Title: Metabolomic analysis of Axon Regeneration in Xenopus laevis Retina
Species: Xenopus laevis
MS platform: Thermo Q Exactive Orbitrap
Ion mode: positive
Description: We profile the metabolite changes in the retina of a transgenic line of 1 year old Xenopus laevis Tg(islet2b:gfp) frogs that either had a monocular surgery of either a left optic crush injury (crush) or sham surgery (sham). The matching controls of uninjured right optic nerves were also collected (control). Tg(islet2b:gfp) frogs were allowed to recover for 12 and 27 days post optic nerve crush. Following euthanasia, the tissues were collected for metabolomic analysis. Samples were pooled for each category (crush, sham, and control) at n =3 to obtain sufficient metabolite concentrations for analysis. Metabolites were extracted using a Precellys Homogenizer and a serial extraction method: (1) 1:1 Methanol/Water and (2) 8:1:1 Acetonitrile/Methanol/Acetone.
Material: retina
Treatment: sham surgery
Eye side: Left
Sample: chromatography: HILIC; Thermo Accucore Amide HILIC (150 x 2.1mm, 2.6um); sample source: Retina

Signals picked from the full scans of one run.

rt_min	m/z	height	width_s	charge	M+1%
0.10	298.3095	6.8e5	5	1	21
0.10	273.1663	5.6e5	5	-	-
0.10	391.1920	5.5e5	6	1	25
0.10	146.1172	5.0e5	6	1	9
0.10	389.1763	4.5e5	6	-	-
0.10	282.3146	4.1e5	6	1	22
0.10	337.1452	4.0e5	5	1	21
0.10	132.1017	4.0e5	6	-	-
0.10	304.2988	3.5e5	6	1	23
0.10	141.1382	3.1e5	6	1	8
0.10	256.2990	3.1e5	6	1	20
0.10	167.1538	3.0e5	6	1	9
0.10	300.3251	2.8e5	6	1	17
0.10	141.1019	2.8e5	5	-	-
0.10	375.1608	2.7e5	6	1	22
0.10	217.1040	2.6e5	5	1	9
0.10	240.1797	2.5e5	5	1	15
0.10	193.1330	2.5e5	5	1	10
0.10	118.1226	2.2e5	6	-	-
0.10	215.1248	2.1e5	5	1	12
0.10	179.0348	2.0e5	5	-	-
0.10	182.1283	1.8e5	5	1	10
0.10	118.0862	1.8e5	5	-	-
0.10	296.2938	1.5e5	6	1	26
0.10	278.2317	1.3e5	5	1	15
0.10	251.1845	1.3e5	5	-	-
0.10	127.1228	1.2e5	6	-	-
0.10	255.1559	1.2e5	5	-	-
0.10	162.0082	1.2e5	5	-	-
0.10	116.1070	1.2e5	5	-	-
0.10	203.1749	1.2e5	6	-	-
0.10	168.1127	1.1e5	5	-	-
0.10	387.0858	1.1e5	6	1	28
0.10	169.1331	1.1e5	6	-	-
0.10	312.2886	1.0e5	5	-	-
0.10	350.1656	9.9e4	6	1	23
0.10	371.0910	9.8e4	6	-	-
0.10	346.3093	9.7e4	6	1	22
0.10	181.0329	9.6e4	5	-	-
0.10	158.1535	9.2e4	5	-	-
0.10	495.0888	8.9e4	6	-	-
0.10	129.1020	8.9e4	6	-	-
0.10	557.1776	8.8e4	6	-	-
0.10	195.1222	8.6e4	5	-	-
0.10	222.1693	8.5e4	5	-	-
0.24	300.3253	8.5e5	4	1	17
0.24	139.1226	7.3e5	5	1	8
0.24	217.1041	7.2e5	5	1	9
0.24	277.1133	6.8e5	4	1	17
0.24	308.2421	6.6e5	6	1	14
0.24	337.1453	6.3e5	6	1	22
0.24	331.2081	5.7e5	4	1	15
0.24	130.1588	5.7e5	6	-	-
0.24	118.1226	5.6e5	4	1	4
0.24	296.2422	5.4e5	6	1	14
0.24	79.9902	5.3e5	4	-	-
0.24	141.1383	5.3e5	5	1	7
0.24	102.1279	5.3e5	5	1	7
0.24	391.1920	5.0e5	7	-	-
0.24	360.3613	5.0e5	5	1	25
0.24	153.1383	5.0e5	4	1	9
0.24	336.2733	4.9e5	5	1	14
0.24	305.1562	4.5e5	4	1	10
0.24	261.1302	4.5e5	4	1	13
0.24	296.2940	4.5e5	4	1	22
0.24	87.1002	4.4e5	4	-	-
0.24	215.1248	4.2e5	6	1	9
0.24	141.1019	3.8e5	5	1	8
0.24	251.1846	3.7e5	4	1	11
0.24	664.4609	3.6e5	7	1	30
0.24	100.1123	3.4e5	6	-	-
0.24	597.3385	3.3e5	4	1	29
0.24	116.1070	3.2e5	4	-	-
0.24	193.1331	3.1e5	6	1	8
0.24	255.1560	3.0e5	4	-	-
0.24	127.1228	2.9e5	4	-	-
0.24	553.3123	2.8e5	4	1	26
0.24	240.1798	2.8e5	6	-	-
0.24	641.3646	2.8e5	4	1	41
0.24	344.2268	2.7e5	8	-	-
0.24	371.0912	2.7e5	4	1	20
0.24	300.2007	2.7e5	6	1	13
0.24	312.2888	2.6e5	4	1	16
0.24	708.4871	2.6e5	7	1	33
0.24	346.3094	2.6e5	4	1	23
0.24	349.1821	2.5e5	8	-	-
0.24	388.2527	2.5e5	8	1	19
0.24	268.2110	2.4e5	6	1	10
0.24	493.3120	2.3e5	8	1	31
0.24	114.1277	2.2e5	6	-	-
0.24	270.2784	2.2e5	4	-	-
0.24	118.0862	2.1e5	5	-	-
0.24	95.0607	2.0e5	4	-	-
0.24	387.0859	2.0e5	6	1	29
0.24	182.1284	2.0e5	6	-	-
0.24	318.2783	2.0e5	4	1	15
0.24	685.3907	2.0e5	4	1	48
0.24	365.1562	1.9e5	4	1	22
0.24	119.1179	1.9e5	4	-	-
0.24	169.1331	1.8e5	6	-	-
0.24	158.1536	1.8e5	5	-	-
0.24	250.2005	1.7e5	6	1	9
0.24	155.1539	1.7e5	4	-	-
0.24	144.1380	1.7e5	4	-	-
0.24	172.1692	1.7e5	4	-	-
0.24	409.1823	1.7e5	4	-	-
0.24	280.2992	1.7e5	4	-	-
0.24	168.1127	1.6e5	6	-	-
0.24	81.0452	1.6e5	6	-	-
0.24	581.3642	1.5e5	7	1	40
0.24	85.0764	1.5e5	6	-	-
0.24	321.1301	1.5e5	4	-	-
0.24	729.4169	1.5e5	4	1	35
0.24	123.0790	1.5e5	5	-	-
0.24	537.3382	1.5e5	8	1	38
0.24	103.0949	1.5e5	4	-	-
0.24	289.1403	1.4e5	4	-	-
0.24	291.2156	1.4e5	4	-	-
0.24	330.3146	1.4e5	4	-	-
0.24	186.1848	1.4e5	4	-	-
0.24	122.0964	1.4e5	4	-	-
0.24	226.9509	1.4e5	4	-	-
0.24	509.2862	1.4e5	4	-	-
0.24	233.0780	1.4e5	4	-	-
0.24	314.3044	1.4e5	4	-	-
0.24	254.2835	1.4e5	4	-	-
0.24	129.1021	1.4e5	6	-	-
0.24	94.0655	1.3e5	4	-	-
0.24	495.0890	1.3e5	6	1	30
0.24	108.0809	1.3e5	4	-	-
0.24	453.2084	1.3e5	4	-	-
0.24	160.1329	1.3e5	4	-	-
0.24	350.1657	1.3e5	6	1	24
0.24	328.2319	1.3e5	8	1	13
0.24	277.1042	1.3e5	4	-	-
0.24	203.1749	1.3e5	6	-	-
0.24	301.0744	1.2e5	4	-	-
0.24	405.0522	1.2e5	4	1	21
0.24	302.2834	1.2e5	4	-	-
0.24	329.1716	1.2e5	4	-	-
0.24	318.2913	1.2e5	4	-	-
0.24	101.1076	1.2e5	4	-	-
0.24	625.3904	1.2e5	8	1	27
0.24	326.2526	1.2e5	9	-	-
0.24	109.0761	1.2e5	6	-	-
0.24	354.2838	1.2e5	6	-	-
0.24	449.2860	1.1e5	6	-	-
0.24	200.2004	1.1e5	4	-	-
0.24	479.0944	1.1e5	6	1	25
0.24	116.1434	1.0e5	4	-	-
0.24	114.1044	1.0e5	6	-	-
0.24	214.2160	1.0e5	4	-	-
0.24	117.1023	1.0e5	4	-	-
0.24	195.1222	1.0e5	6	-	-
0.24	212.1486	1.0e5	6	-	-
0.24	99.0919	9.9e4	6	-	-
0.24	126.1276	9.8e4	4	-	-
0.24	796.5393	9.6e4	5	1	44
0.24	348.3250	9.4e4	5	-	-
0.24	165.1382	9.3e4	6	-	-
0.24	150.1275	9.2e4	4	-	-
0.24	228.2680	9.1e4	4	-	-
0.24	511.0840	9.1e4	6	1	32
0.24	294.2784	9.0e4	4	-	-
0.24	322.1344	9.0e4	6	-	-
0.24	272.2940	8.8e4	4	-	-
0.24	497.2344	8.6e4	4	-	-
0.24	242.2471	8.6e4	4	-	-
0.24	472.3618	8.5e4	8	1	32
0.27	403.1920	9.6e4	8	-	-
0.29	87.0920	1.7e5	7	-	-
0.29	115.1229	9.9e4	4	-	-
0.41	146.1173	6.7e5	5	1	6
0.41	298.3097	6.5e5	6	1	20
0.41	132.1018	5.6e5	5	1	6
0.41	282.3148	4.1e5	6	-	-
0.41	97.0763	4.1e5	5	-	-
0.41	167.1540	3.6e5	6	1	9
0.41	217.1042	3.4e5	6	-	-
0.41	256.2992	3.2e5	6	-	-
0.41	300.3253	2.9e5	6	-	-
0.41	116.1071	1.3e5	6	-	-
0.43	353.1847	2.9e5	6	1	14
0.43	118.1227	2.0e5	6	-	-
0.43	141.1020	1.8e5	6	-	-
0.45	87.1002	1.8e5	5	-	-
0.55	146.1173	8.1e5	4	1	7
0.55	132.1018	7.2e5	4	1	8
0.55	87.1003	7.0e5	4	-	-
0.55	282.3149	6.9e5	4	1	19
0.55	102.1280	6.8e5	4	1	7
0.55	304.2991	5.0e5	4	1	22
0.55	167.1540	4.6e5	4	1	10
0.55	256.2992	4.6e5	4	1	18
0.55	100.1124	4.4e5	4	1	6
0.55	300.3253	4.1e5	4	1	23
0.55	95.0608	3.6e5	4	-	-
0.55	85.0765	3.5e5	4	-	-
0.55	118.1227	2.8e5	4	-	-
0.55	103.0950	2.6e5	4	-	-
0.55	116.1071	2.2e5	4	-	-
0.55	94.0655	2.2e5	4	-	-
0.55	296.2941	2.1e5	4	1	23
0.55	89.1159	2.0e5	4	-	-
0.55	81.0453	1.8e5	4	-	-
0.55	123.0791	1.8e5	4	-	-
0.55	597.3384	1.6e5	4	1	39
0.55	87.0921	1.6e5	4	-	-
0.55	641.3645	1.5e5	4	1	29
0.55	114.1278	1.5e5	4	-	-
0.55	99.0920	1.5e5	4	-	-
0.55	553.3124	1.4e5	4	1	32
0.55	101.1077	1.4e5	4	-	-
0.55	312.2889	1.4e5	4	-	-
0.55	251.1847	1.3e5	4	-	-
0.55	119.1179	1.2e5	4	-	-
0.55	108.0810	1.2e5	4	-	-
0.55	158.1537	1.1e5	4	-	-
0.55	346.3095	1.1e5	4	1	29
0.55	203.1750	1.1e5	4	-	-
0.55	270.2785	9.6e4	4	-	-
0.55	109.0762	9.3e4	4	-	-
0.55	114.1044	9.0e4	4	-	-
0.55	365.1562	8.7e4	4	1	18
0.55	108.0577	8.7e4	5	-	-
0.59	86.0967	4.9e5	6	-	-
0.61	111.0917	6.3e5	5	-	-
0.62	240.1798	1.6e5	4	-	-
0.64	97.0763	8.1e5	9	1	4
0.64	102.1280	3.4e5	6	1	6
0.64	87.1002	3.4e5	8	-	-
0.64	79.9902	2.3e5	10	-	-
0.64	85.0765	1.7e5	8	-	-
0.64	95.0607	1.4e5	7	-	-
0.64	103.0950	1.2e5	6	-	-
0.64	94.0655	1.0e5	10	-	-
0.64	89.1158	1.0e5	4	-	-
0.64	123.0791	9.4e4	8	-	-
0.64	105.1042	8.8e4	4	-	-
0.64	81.0452	8.6e4	8	-	-
0.74	146.1173	9.0e5	5	1	7
0.74	332.3303	7.7e5	6	1	24
0.74	324.1504	7.5e5	6	1	21
0.74	263.0882	7.3e5	6	1	17
0.74	353.1443	7.1e5	9	1	25
0.74	132.1017	7.0e5	6	-	-
0.74	114.1108	6.9e5	6	-	-
0.74	273.1665	5.7e5	6	-	-
0.74	167.1540	5.3e5	5	1	9
0.74	282.3148	4.8e5	6	1	19
0.74	304.2991	4.7e5	6	1	23
0.74	391.1923	4.4e5	6	1	24
0.74	300.3253	4.2e5	6	1	22
0.74	217.1042	4.2e5	5	-	-
0.74	453.1662	3.7e5	4	-	-
0.74	389.1765	3.7e5	10	1	26
0.74	256.2992	3.7e5	6	-	-
0.74	141.1020	3.5e5	5	1	8
0.74	141.1383	3.1e5	6	1	10
0.74	277.1134	2.8e5	6	1	19
0.74	118.1227	2.7e5	6	-	-
0.74	193.1332	2.5e5	5	1	12
0.74	305.1562	2.4e5	7	1	13
0.74	118.0863	2.4e5	5	-	-
0.74	261.1303	2.2e5	6	-	-
0.74	375.1611	2.2e5	6	1	24
0.74	296.2941	2.1e5	6	-	-
0.74	437.1923	2.0e5	4	1	30
0.74	127.1229	1.6e5	6	-	-
0.74	169.1332	1.6e5	5	-	-
0.74	251.1848	1.4e5	7	-	-
0.74	460.2680	1.3e5	4	-	-
0.74	116.1071	1.3e5	6	-	-
0.74	342.1010	1.3e5	5	-	-
0.74	119.1179	1.2e5	6	-	-
0.74	597.3384	1.2e5	6	1	35
0.74	346.3095	1.2e5	6	-	-
0.74	158.1537	1.2e5	6	-	-
0.74	641.3647	1.2e5	5	1	29
0.74	371.0913	1.1e5	6	1	24
0.74	476.3052	1.1e5	13	1	21
0.74	195.1224	1.1e5	14	-	-
0.74	387.0861	1.1e5	6	1	28
0.74	132.0031	1.0e5	4	-	-
0.74	301.0745	1.0e5	5	-	-
0.74	553.3124	1.0e5	6	1	34
0.74	250.2007	9.5e4	5	-	-
0.74	219.0945	9.3e4	4	-	-
0.74	557.1779	9.2e4	10	1	36
0.74	321.1302	9.1e4	5	-	-
0.74	156.0418	8.9e4	5	-	-
0.74	268.2111	8.9e4	6	-	-
0.74	203.1751	8.6e4	6	-	-
0.76	144.9819	6.5e5	6	-	-
0.76	168.1128	3.6e5	5	-	-
0.76	146.9801	3.2e5	4	-	-
0.76	182.1285	2.6e5	5	1	9
0.76	129.1021	1.6e5	6	-	-
0.76	312.2889	1.6e5	5	-	-
0.76	314.3045	1.2e5	5	-	-
0.87	641.3646	9.2e5	4	1	31
0.87	279.0832	9.0e5	4	1	22
0.87	116.1071	9.0e5	4	-	-
0.87	81.0453	8.8e5	4	-	-
0.87	399.2496	8.7e5	4	1	12
0.87	118.1227	8.7e5	4	-	-
0.87	182.1285	8.5e5	4	-	-
0.87	118.0863	8.1e5	4	-	-
0.87	219.0946	7.9e5	4	-	-
0.87	119.1179	7.9e5	4	-	-
0.87	261.1302	7.8e5	5	-	-
0.87	312.2889	7.8e5	4	-	-
0.87	75.1004	7.5e5	5	-	-
0.87	141.1384	7.4e5	4	-	-
0.87	123.0791	7.4e5	4	-	-
0.87	553.3123	7.3e5	4	1	39
0.87	401.2863	7.2e5	4	1	21
0.87	139.1227	7.1e5	4	-	-
0.87	273.1665	6.9e5	4	-	-
0.87	685.3908	6.8e5	4	1	41
0.87	493.3121	6.6e5	4	1	28
0.87	153.1384	6.5e5	4	-	-
0.87	103.0950	6.5e5	5	-	-
0.87	346.3096	6.4e5	4	-	-
0.87	503.3331	6.3e5	4	1	28
0.87	349.1823	6.2e5	4	1	7
0.87	301.0745	6.2e5	5	-	-
0.87	371.2759	6.2e5	4	1	24
0.87	132.0030	6.2e5	5	-	-
0.87	438.3778	6.1e5	4	1	26
0.87	94.0655	6.1e5	5	-	-
0.87	270.2785	6.1e5	4	-	-
0.87	385.2914	6.1e5	4	1	23
0.87	81.9883	6.1e5	4	-	-
0.87	140.0680	6.1e5	4	-	-
0.87	531.3126	5.9e5	4	1	34
0.87	537.3383	5.9e5	4	1	38
0.87	581.3645	5.7e5	4	1	34
0.87	394.3517	5.6e5	4	1	20
0.87	101.1077	5.6e5	4	-	-
0.87	482.4039	5.5e5	4	1	26
0.87	179.0634	5.5e5	4	-	-
0.87	129.1022	5.5e5	4	-	-
0.87	314.3045	5.5e5	4	-	-
0.87	393.2084	5.3e5	4	1	7
0.87	547.3594	5.3e5	4	-	-
0.87	203.1750	5.3e5	4	-	-
0.87	365.1563	5.1e5	4	-	-
0.87	526.3573	5.1e5	4	1	33
0.87	371.0914	5.0e5	4	-	-
0.87	409.1824	5.0e5	4	-	-
0.87	127.1229	4.9e5	4	-	-
0.87	87.0921	4.9e5	4	-	-
0.87	158.1537	4.9e5	4	-	-
0.87	108.0810	4.8e5	5	-	-
0.87	324.1503	4.7e5	4	-	-
0.87	321.1302	4.7e5	4	-	-
0.87	410.3466	4.7e5	4	-	-
0.87	342.1009	4.7e5	5	1	22
0.87	318.2784	4.7e5	4	-	-
0.87	477.3424	4.5e5	4	-	-
0.87	106.0865	4.5e5	4	-	-
0.87	391.1922	4.4e5	5	1	22
0.87	457.2760	4.4e5	4	1	13
0.87	459.3072	4.3e5	4	1	30
0.87	509.2863	4.3e5	4	1	34
0.87	102.1280	4.3e5	4	-	-
0.87	729.4169	4.3e5	4	1	40
0.87	468.3883	4.3e5	4	-	-
0.87	90.9770	4.2e5	4	-	-
0.87	387.0862	4.2e5	4	1	17
0.87	160.1329	4.1e5	5	-	-
0.87	193.1332	4.1e5	5	-	-
0.87	380.3361	4.0e5	4	-	-
0.87	489.3176	4.0e5	4	-	-
0.87	144.1381	4.0e5	5	-	-
0.87	169.1332	3.9e5	5	-	-
0.87	453.2084	3.9e5	5	-	-
0.87	226.9510	3.9e5	5	-	-
0.87	454.3726	3.9e5	4	-	-
0.87	424.3621	3.9e5	4	-	-
0.87	156.0418	3.8e5	5	-	-
0.87	108.0577	3.8e5	5	-	-
0.87	99.0920	3.8e5	5	-	-
0.87	669.4166	3.8e5	4	1	24
0.87	576.4085	3.7e5	5	-	-
0.87	445.2915	3.7e5	4	-	-
0.87	625.3906	3.7e5	5	1	46
0.87	277.1042	3.6e5	4	-	-
0.87	545.3281	3.6e5	4	1	26
0.87	254.2836	3.5e5	5	-	-
0.87	540.3726	3.4e5	5	1	29
0.87	366.3205	3.4e5	4	-	-
0.87	186.1849	3.4e5	4	-	-
0.87	620.4349	3.4e5	4	1	35
0.87	396.3310	3.4e5	4	-	-
0.87	457.3024	3.4e5	5	1	16
0.87	547.2866	3.4e5	4	1	39
0.87	280.2992	3.4e5	5	-	-
0.87	318.2914	3.4e5	5	-	-
